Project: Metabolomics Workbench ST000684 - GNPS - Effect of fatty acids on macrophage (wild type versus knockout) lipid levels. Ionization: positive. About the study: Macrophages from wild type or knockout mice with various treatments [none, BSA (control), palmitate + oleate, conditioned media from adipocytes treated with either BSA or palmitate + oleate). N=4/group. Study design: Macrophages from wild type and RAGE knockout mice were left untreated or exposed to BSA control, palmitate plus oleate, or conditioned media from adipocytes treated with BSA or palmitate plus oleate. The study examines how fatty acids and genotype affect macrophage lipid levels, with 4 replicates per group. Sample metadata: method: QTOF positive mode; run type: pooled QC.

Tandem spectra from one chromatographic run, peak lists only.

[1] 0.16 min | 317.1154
Strong (>40%)	256.964	317.116
Weak (<10%)	59.063	88.115	98.976	102.127	154.932	194.963	196.958	214.951	238.951	256.930	257.134	257.265	257.968	258.238	282.249	298.896	299.222	300.139	300.258	300.289

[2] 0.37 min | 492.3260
Strong (>40%)	363.171	475.294
Medium (10-40%)	135.000	299.012	307.111	329.016	419.229	492.333
Weak (<10%)	102.128	164.924	186.996	214.139	244.949	247.015	251.042	269.000	269.996	328.044	328.938	394.216	410.162	433.004

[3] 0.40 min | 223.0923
Strong (>40%)	149.022	223.094
Weak (<10%)	59.062	65.042	93.034	105.074	107.048	119.059	121.026	123.086	139.036	141.066	163.074	163.116	177.054	177.125	181.081	182.026	205.084	205.126	205.165	206.085

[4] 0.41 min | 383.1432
Strong (>40%)	301.141
Weak (<10%)	323.183

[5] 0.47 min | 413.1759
Strong (>40%)	59.063	281.141	293.060	301.137	353.164	353.188	360.250	395.306
Medium (10-40%)	88.115	109.103	123.080	134.998	153.092	195.119	253.124	265.092	283.122	345.240	351.089	353.137	355.236	395.251

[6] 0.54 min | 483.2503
Strong (>40%)	483.250
Medium (10-40%)	69.046	119.085	415.213
Weak (<10%)	97.081	135.080	279.123	281.137	423.226	447.339	466.295

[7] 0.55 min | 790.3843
Strong (>40%)	387.181	404.208
Medium (10-40%)	415.209	790.385
Weak (<10%)	105.071	119.084	121.065	267.125	375.167	376.235	432.237	437.198	438.200

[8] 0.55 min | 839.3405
Strong (>40%)	453.167
Medium (10-40%)	425.139	437.192	839.340

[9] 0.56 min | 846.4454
Strong (>40%)	415.210	432.237
Medium (10-40%)	119.085	281.138	846.443
Weak (<10%)	135.080	295.118	397.201

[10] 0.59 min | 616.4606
Strong (>40%)	616.461
Medium (10-40%)	415.255
Weak (<10%)	89.059	133.085	175.133	177.114	201.143	202.137	202.212	239.148	337.109	338.101	371.241	437.195	557.167	581.408	581.432	584.232	598.239	599.279	599.411	599.435

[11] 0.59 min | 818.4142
Strong (>40%)	415.212	432.239
Medium (10-40%)	387.181	404.209	818.415
Weak (<10%)	119.086	135.080	281.138

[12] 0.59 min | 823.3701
Strong (>40%)	437.194
Medium (10-40%)	409.162	823.368

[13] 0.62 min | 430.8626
Strong (>40%)	133.064	297.133
Medium (10-40%)	279.124	414.194
Weak (<10%)	119.086	120.089	129.056	135.080	147.068	151.073	229.160	261.119	262.111	263.130	280.120	296.190	367.309	395.295	395.319	396.183	413.310	415.207

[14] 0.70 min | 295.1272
Strong (>40%)	133.065	277.216
Medium (10-40%)	105.070
Weak (<10%)	97.029	99.081	109.105	119.088	121.101	127.038	133.101	151.076	162.101	179.142	204.101	222.121	235.122	235.171	249.222	259.204	277.106	277.175	278.134

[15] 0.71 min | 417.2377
Strong (>40%)	119.086	120.089
Medium (10-40%)	121.093	135.080
Weak (<10%)	107.086	133.065	136.084	137.086	282.143	283.146	297.123	399.207

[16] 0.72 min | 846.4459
Strong (>40%)	415.211	432.238
Medium (10-40%)	119.085	281.139	846.443
Weak (<10%)	135.080	295.118	397.202

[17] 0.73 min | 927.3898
Strong (>40%)	513.180	867.364	927.387
Medium (10-40%)	453.160

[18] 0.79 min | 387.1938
Strong (>40%)	331.131	387.194
Medium (10-40%)	175.014	314.124	370.183
Weak (<10%)	83.050	227.047	231.078	275.067	313.120

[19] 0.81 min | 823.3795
Strong (>40%)	437.194	823.381
Medium (10-40%)	409.174
Weak (<10%)	438.200

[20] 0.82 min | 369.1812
Strong (>40%)	313.121	369.184
Medium (10-40%)	83.050	257.056
Weak (<10%)	133.063	147.116	173.096	175.015	219.095	227.049	351.255	352.279

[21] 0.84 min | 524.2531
Strong (>40%)	451.165
Medium (10-40%)	395.102
Weak (<10%)	331.130	377.093	387.193	433.155	450.152	507.223	507.372

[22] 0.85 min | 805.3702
Strong (>40%)	437.194	805.372
Medium (10-40%)	391.182
Weak (<10%)	421.218

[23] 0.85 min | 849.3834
Strong (>40%)	435.177	437.194	849.392
Medium (10-40%)	415.210	416.218	417.217	418.223
Weak (<10%)	119.085	120.087	281.135	282.139	432.239	433.242	434.247	435.306

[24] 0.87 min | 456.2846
Strong (>40%)	59.063	88.113	403.323	421.332	439.341
Medium (10-40%)	156.141	279.233	375.329	385.307	393.345	439.360
Weak (<10%)	60.065	119.083	161.127	259.238	289.218	303.234	357.313	361.307	403.347	421.251	439.259

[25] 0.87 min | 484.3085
Strong (>40%)	484.304
Medium (10-40%)	88.112	403.356	413.343	431.354	449.362	467.373
Weak (<10%)	69.047	277.215	283.174	317.244	371.328	385.352	387.328	389.344	389.361	395.331	405.358	416.218	421.335	424.226	448.354

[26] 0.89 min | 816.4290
Strong (>40%)	251.128	385.202	415.214	816.431
Medium (10-40%)	119.085	133.064	402.230	432.237
Weak (<10%)	263.129	281.140	367.196	420.186	437.180	437.205	457.257	474.288

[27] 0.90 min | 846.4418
Strong (>40%)	415.213
Medium (10-40%)	432.240	846.446
Weak (<10%)	119.086	135.080	281.139

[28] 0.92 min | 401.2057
Strong (>40%)	59.063	401.208
Weak (<10%)	88.113	89.114	119.083	120.094	134.065	188.117	233.117	243.116	249.110	250.113	251.123	341.097	345.142	348.259	352.245	356.172	365.314	366.357	383.301	384.320

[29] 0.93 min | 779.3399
Strong (>40%)	365.136	437.193
Medium (10-40%)	779.341

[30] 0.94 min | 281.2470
Strong (>40%)	133.064	149.022	150.026	151.027
Medium (10-40%)	207.092	281.249
Weak (<10%)	57.071	95.086	105.068	107.085	109.099	121.028	122.029	123.034	135.080	137.131	160.998	175.143	205.089	206.087	263.200	263.239

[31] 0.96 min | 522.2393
Strong (>40%)	449.150
Medium (10-40%)	393.086	505.217	522.241
Weak (<10%)	260.993	337.023	466.179

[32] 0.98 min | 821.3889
Strong (>40%)	407.184	437.195	821.389
Medium (10-40%)	479.241
Weak (<10%)	407.263

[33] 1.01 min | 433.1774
Strong (>40%)	416.214
Medium (10-40%)	119.084	120.088	135.079
Weak (<10%)	107.084	133.063	136.082	281.139	282.140	392.168	415.217

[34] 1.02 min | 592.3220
Strong (>40%)	512.415
Medium (10-40%)	88.110	178.123	495.394	532.270	534.375
Weak (<10%)	59.061	104.107	257.246	279.093	280.111	336.140	417.168	417.184	429.187	438.197	462.346	473.203	476.242	488.275	532.344	557.355

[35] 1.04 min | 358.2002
Strong (>40%)	341.093	358.203
Medium (10-40%)	59.063	149.022	256.963	309.209	313.141	323.263	341.273
Weak (<10%)	88.112	91.056	119.084	173.131	193.119	205.082	253.144	263.242	281.245	291.234	305.279	309.247	341.221

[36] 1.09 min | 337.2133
Strong (>40%)	59.062	337.214
Medium (10-40%)	133.063
Weak (<10%)	159.118	187.109	216.947	279.095

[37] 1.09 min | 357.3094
Strong (>40%)	59.063	357.308
Medium (10-40%)	227.047	228.047	284.113	340.175	341.102
Weak (<10%)	95.089	119.085	127.051	146.102	201.081	256.977	279.232	280.193	283.105	316.198	322.249	325.274	339.232	340.211	340.276

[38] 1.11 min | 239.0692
Strong (>40%)	105.034	163.074	197.091	221.154
Medium (10-40%)	59.047	121.097	123.079	127.048	170.074	180.975	203.179	221.121	221.190	222.152
Weak (<10%)	59.062	81.068	84.079	91.048	113.042	155.041	179.128	221.107

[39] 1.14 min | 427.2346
Strong (>40%)	427.238
Medium (10-40%)	59.062
Weak (<10%)	88.110	97.068	101.109	109.096	119.088	133.063	137.087	293.173	307.072	313.270	335.187	367.291	383.183	383.197	391.310	391.331	392.282	392.320	395.197	409.292

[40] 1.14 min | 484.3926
Strong (>40%)	431.351	449.363	467.368
Medium (10-40%)	88.112	327.198	403.355	413.339
Weak (<10%)	89.061	133.086	177.111	184.073	186.081	263.232	273.244	279.231	337.235	371.330	385.343	389.340	395.335	416.211	421.365

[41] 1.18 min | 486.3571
Strong (>40%)	415.356	433.365	469.394	486.357
Medium (10-40%)	88.113	397.348	405.375	451.377
Weak (<10%)	173.122	279.250	303.273	307.227	387.373	391.325	391.347	391.361	399.258	419.312	423.372	450.368	451.327	469.280

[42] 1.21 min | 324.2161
Strong (>40%)	149.022	279.160	324.220
Medium (10-40%)	205.089	289.161	307.192	307.226	307.252
Weak (<10%)	57.078	59.063	81.065	95.088	109.100	197.151	223.110	227.210	231.120	261.173	279.085	289.210	289.230	306.230

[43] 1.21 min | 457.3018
Strong (>40%)	457.302
Medium (10-40%)	59.063
Weak (<10%)	119.088	133.100	135.081	156.137	161.131	229.202	299.160	337.201	397.240	398.186	399.243	399.266	403.353	404.345	421.330	422.333	439.272	439.398	440.267	440.345

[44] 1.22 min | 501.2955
Strong (>40%)	501.298
Medium (10-40%)	59.062
Weak (<10%)	171.118	301.151	398.200	398.232	417.086	430.365	433.120	448.393	456.290	465.374	466.308	466.363	483.347	484.358	499.692

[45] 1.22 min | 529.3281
Strong (>40%)	529.328
Medium (10-40%)	512.408
Weak (<10%)	59.063	295.229	301.278	352.253	430.381	457.244	458.370	469.166	471.294	471.389	476.367	476.391	476.412	483.248	493.377	494.382	494.408	511.311	516.310	527.739

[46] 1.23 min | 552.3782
Strong (>40%)	494.323
Medium (10-40%)	184.073	552.377
Weak (<10%)	476.320	493.271	499.391	535.406

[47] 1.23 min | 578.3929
Strong (>40%)	520.342
Medium (10-40%)	184.073	578.396
Weak (<10%)	104.107	502.329

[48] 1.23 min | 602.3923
Strong (>40%)	544.342
Medium (10-40%)	184.073	602.395
Weak (<10%)	104.107	526.328

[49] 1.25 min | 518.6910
Strong (>40%)	184.071	381.301
Medium (10-40%)	159.066	415.227	441.318	459.246	483.367	500.319	501.331	516.318
Weak (<10%)	104.106	119.084	313.275	415.203	416.211	421.351	427.190	455.196	483.272	483.346	483.396	501.269

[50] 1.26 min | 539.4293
Strong (>40%)	104.106	319.195	337.281	455.188	502.327	521.424	539.437
Medium (10-40%)	184.071	343.270	405.364	499.214	502.253	503.336	503.410	504.399	504.426	509.797	510.290	520.344	521.403	522.438	537.598

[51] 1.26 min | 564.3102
Strong (>40%)	413.196	461.205	564.312
Medium (10-40%)	133.064	279.119	503.195	520.330	520.351	529.426	547.213	547.253	547.285
Weak (<10%)	104.107	184.074	251.189	337.268	503.171	504.313	546.334	547.316	547.344	547.410

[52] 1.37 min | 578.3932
Strong (>40%)	520.341
Medium (10-40%)	184.073	578.395
Weak (<10%)	104.107	502.329

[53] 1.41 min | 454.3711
Strong (>40%)	454.377
Medium (10-40%)	283.176	313.276	437.351
Weak (<10%)	89.059	133.086	141.090	149.022	177.111	239.150	243.230	401.297	401.313	401.345	413.268	418.330	418.386	419.325	419.344	436.341	437.249	437.266

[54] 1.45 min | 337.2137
Strong (>40%)	59.062	337.214
Weak (<10%)	216.943	279.090	279.233	301.259	320.283

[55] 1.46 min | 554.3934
Strong (>40%)	496.340
Medium (10-40%)	184.072	554.394
Weak (<10%)	104.106	478.330

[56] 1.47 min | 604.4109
Strong (>40%)	546.355
Medium (10-40%)	184.071	604.409
Weak (<10%)	528.345

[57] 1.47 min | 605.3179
Strong (>40%)	547.359	605.322
Medium (10-40%)	546.356
Weak (<10%)	59.062	184.074	185.078	317.177	529.350	545.332	545.390	603.498

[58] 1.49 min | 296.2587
Strong (>40%)	149.023
Medium (10-40%)	205.086	279.159
Weak (<10%)	121.029	296.256

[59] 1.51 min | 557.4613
Strong (>40%)	371.230	372.232	499.347	522.424	540.430
Medium (10-40%)	89.060	133.087	177.111	504.410	526.302
Weak (<10%)	134.089	178.118	184.072	283.178	327.203	380.287	392.358	416.296	481.334	486.404	498.351	527.310

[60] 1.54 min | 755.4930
Strong (>40%)	496.340	518.323	519.325
Medium (10-40%)	459.246	497.344	755.495
Weak (<10%)	104.107	184.072	460.255	478.326	479.332	498.349	520.330

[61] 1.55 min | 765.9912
Strong (>40%)	518.322
Medium (10-40%)	459.247	519.322	765.989
Weak (<10%)	104.107	460.253

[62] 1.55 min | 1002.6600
Strong (>40%)	991.674	1002.658
Medium (10-40%)	496.342	518.322	992.672
Weak (<10%)	459.252	497.337	519.324	534.296

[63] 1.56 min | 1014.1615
Strong (>40%)	518.322	519.326	1014.154
Medium (10-40%)	459.247	460.253
